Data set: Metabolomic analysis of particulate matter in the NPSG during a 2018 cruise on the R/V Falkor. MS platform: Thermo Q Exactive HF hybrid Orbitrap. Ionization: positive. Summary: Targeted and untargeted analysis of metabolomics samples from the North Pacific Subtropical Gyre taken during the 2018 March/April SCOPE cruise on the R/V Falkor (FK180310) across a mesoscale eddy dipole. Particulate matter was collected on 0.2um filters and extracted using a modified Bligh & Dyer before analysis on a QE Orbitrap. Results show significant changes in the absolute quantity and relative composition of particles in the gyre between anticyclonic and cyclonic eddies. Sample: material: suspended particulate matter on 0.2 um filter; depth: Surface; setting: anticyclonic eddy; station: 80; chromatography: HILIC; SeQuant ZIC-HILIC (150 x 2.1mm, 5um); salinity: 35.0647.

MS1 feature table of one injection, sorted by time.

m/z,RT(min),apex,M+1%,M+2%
137.133,15.50,3.9e4,-,-
154.123,15.50,3.8e4,-,-
214.144,15.50,3.4e4,-,-
192.102,15.50,3.0e4,-,-
95.050,15.51,7.8e4,-,-
410.239,15.51,3.4e4,-,-
287.149,15.55,3.6e4,-,-
83.536,15.55,3.3e4,-,-
285.133,15.55,3.0e4,-,-
335.189,15.58,3.3e4,-,-
304.212,15.58,3.1e4,-,-
101.028,15.58,2.8e4,-,-
236.149,15.59,3.7e4,-,-
185.026,15.59,2.9e4,-,-
244.191,15.61,4.4e4,-,-
142.123,15.61,3.8e4,-,-
294.155,15.61,3.5e4,-,-
94.546,15.62,2.1e5,-,-
167.068,15.64,6.5e4,-,-
275.149,15.64,3.6e4,-,-
84.045,15.64,2.9e4,-,-
95.050,15.65,8.1e4,-,-
406.244,15.65,3.8e4,-,-
207.102,15.65,3.8e4,-,-
360.202,15.65,3.7e4,-,-
277.199,15.65,3.7e4,-,-
144.052,15.65,3.7e4,-,-
327.180,15.65,3.1e4,-,-
418.244,15.65,2.8e4,-,-
350.181,15.67,4.1e4,-,-
196.097,15.67,3.8e4,-,-
196.133,15.68,4.0e4,-,-
139.087,15.68,4.0e4,-,-
297.170,15.68,3.8e4,-,-
390.212,15.68,3.5e4,-,-
203.998,15.68,3.4e4,-,-
264.181,15.68,3.2e4,-,-
284.295,15.68,3.1e4,-,-
360.238,15.68,2.8e4,-,-
165.051,15.70,8.6e4,-,-
271.008,15.70,4.6e4,-,-
253.180,15.70,3.2e4,-,-
214.144,15.70,3.1e4,-,-
199.006,15.71,6.5e4,-,-
199.181,15.71,4.2e4,-,-
131.107,15.71,3.8e4,-,-
102.128,15.71,3.5e4,-,-
290.269,15.71,3.3e4,-,-
128.107,15.71,3.2e4,-,-
153.102,15.71,3.1e4,-,-
271.191,15.71,2.9e4,-,-
338.218,15.73,4.3e4,-,-
98.097,15.73,3.7e4,-,-
233.981,15.73,3.6e4,-,-
232.984,15.73,3.5e4,-,-
161.133,15.73,3.2e4,-,-
289.165,15.73,3.0e4,-,-
279.159,15.75,3.5e4,-,-
71.050,15.75,3.0e4,-,-
131.118,15.76,8.8e4,-,-
175.112,15.76,4.0e4,-,-
297.049,15.76,3.4e4,-,-
178.123,15.78,3.4e4,-,-
154.123,15.78,3.3e4,-,-
376.197,15.78,3.1e4,-,-
130.050,15.78,2.9e4,-,-
95.050,15.81,7.6e4,-,-
101.028,15.81,3.6e4,-,-
120.033,15.81,3.2e4,-,-
90.526,15.81,3.2e4,-,-
159.117,15.81,2.9e4,-,-
188.092,15.81,2.8e4,-,-
179.074,15.85,1.2e5,-,-
96.089,15.85,3.5e4,-,-
88.051,15.85,3.0e4,-,-
410.239,15.85,2.9e4,-,-
277.111,15.87,9.4e4,-,-
167.013,15.87,5.0e4,-,-
295.191,15.87,3.4e4,-,-
131.082,15.87,3.3e4,-,-
83.086,15.88,3.3e4,-,-
94.547,15.90,1.9e5,-,-
170.570,15.90,1.5e5,-,-
352.233,15.90,3.3e4,-,-
93.022,15.90,3.3e4,-,-
117.055,15.91,4.2e4,-,-
184.105,15.91,4.1e4,-,-
332.171,15.91,3.7e4,-,-
269.011,15.93,1.5e5,-,-
94.546,15.96,2.0e5,-,-
108.081,15.96,3.2e4,-,-
227.212,15.98,3.9e4,-,-
232.984,15.99,3.5e4,-,-
105.066,15.99,3.3e4,-,-
356.280,15.99,3.2e4,-,-
138.055,15.99,3.1e4,-,-
154.948,16.01,3.9e4,-,-
137.133,16.01,2.9e4,-,-
171.960,16.01,2.8e4,-,-
203.092,16.02,3.4e4,-,-
224.128,16.02,3.4e4,-,-
110.105,16.02,3.0e4,-,-
161.133,16.02,3.0e4,-,-
124.038,16.04,1.4e5,-,-
142.002,16.04,6.6e4,-,-
337.205,16.04,3.8e4,-,-
138.100,16.04,3.1e4,-,-
360.238,16.04,3.0e4,-,-
192.062,16.05,4.1e4,-,-
95.050,16.07,8.2e4,-,-
83.018,16.07,3.9e4,-,-
71.050,16.07,3.0e4,-,-
117.103,16.07,3.0e4,-,-
314.998,16.08,7.6e4,-,-
294.191,16.08,4.6e4,-,-
187.144,16.08,3.3e4,-,-
220.155,16.08,3.2e4,-,-
142.086,16.08,2.8e4,-,-
242.978,16.10,3.1e4,-,-
228.131,16.10,2.8e4,-,-
279.159,16.11,3.4e4,-,-
107.050,16.11,2.9e4,-,-
218.103,16.11,2.8e4,-,-
259.118,16.11,2.8e4,-,-
131.107,16.13,3.5e4,-,-
165.064,16.16,6.3e4,-,-
335.189,16.16,3.2e4,-,-
139.087,16.16,3.1e4,-,-
142.054,16.17,1.5e5,-,-
167.143,16.17,4.1e4,-,-
236.150,16.17,3.6e4,-,-
313.165,16.17,3.4e4,-,-
275.149,16.17,3.1e4,-,-
287.149,16.19,3.3e4,-,-
278.212,16.19,3.2e4,-,-
285.133,16.19,3.0e4,-,-
226.108,16.19,2.9e4,-,-
272.150,16.19,2.9e4,-,-
227.091,16.19,2.8e4,-,-
338.218,16.21,3.7e4,-,-
224.128,16.25,4.1e4,-,-
161.133,16.25,3.1e4,-,-
290.269,16.25,2.8e4,-,-
94.546,16.27,2.2e5,-,-
310.311,16.27,3.1e4,-,-
117.103,16.27,3.1e4,-,-
240.022,16.28,1.1e5,-,-
84.081,16.30,4.2e4,-,-
88.040,16.31,2.9e4,-,-
95.546,16.34,3.6e4,-,-
202.108,16.36,3.6e4,-,-
352.981,16.36,3.4e4,-,-
144.052,16.36,2.9e4,-,-
274.274,16.39,3.9e4,-,-
102.128,16.39,3.2e4,-,-
198.149,16.39,3.2e4,-,-
186.944,16.39,3.1e4,-,-
94.546,16.41,2.0e5,-,-
241.019,16.41,1.2e5,-,-
147.113,16.41,8.7e4,-,-
201.039,16.41,8.5e4,-,-
138.028,16.41,5.4e4,-,-
437.997,16.41,3.8e4,-,-
128.954,16.41,3.2e4,-,-
196.133,16.41,3.2e4,-,-
171.960,16.42,2.9e4,-,-
297.049,16.44,3.3e4,-,-
109.076,16.45,6.3e4,-,-
325.202,16.51,3.1e4,-,-
336.326,16.51,3.0e4,-,-
98.097,16.53,3.0e4,-,-
105.066,16.53,2.9e4,-,-
83.536,16.54,5.3e4,-,-
236.149,16.54,3.8e4,-,-
83.015,16.56,2.1e5,-,-
95.050,16.56,9.1e4,-,-
99.532,16.56,4.0e4,-,-
334.223,16.56,4.0e4,-,-
114.956,16.57,6.8e4,-,-
91.543,16.57,5.0e4,-,-
216.006,16.57,4.5e4,-,-
228.131,16.57,3.8e4,-,-
184.105,16.57,3.7e4,-,-
221.117,16.57,3.0e4,-,-
80.980,16.57,2.9e4,-,-
139.087,16.57,2.9e4,-,-
140.004,16.59,2.1e5,-,-
115.087,16.59,7.3e4,-,-
232.119,16.59,4.8e4,-,-
280.176,16.59,4.6e4,-,-
90.526,16.59,4.3e4,-,-
310.311,16.59,4.1e4,-,-
232.191,16.59,4.0e4,-,-
285.030,16.59,3.7e4,-,-
140.079,16.59,3.6e4,-,-
169.050,16.61,1.1e5,-,-
294.155,16.61,3.9e4,-,-
275.149,16.61,3.3e4,-,-
227.092,16.61,3.2e4,-,-
228.232,16.61,3.1e4,-,-
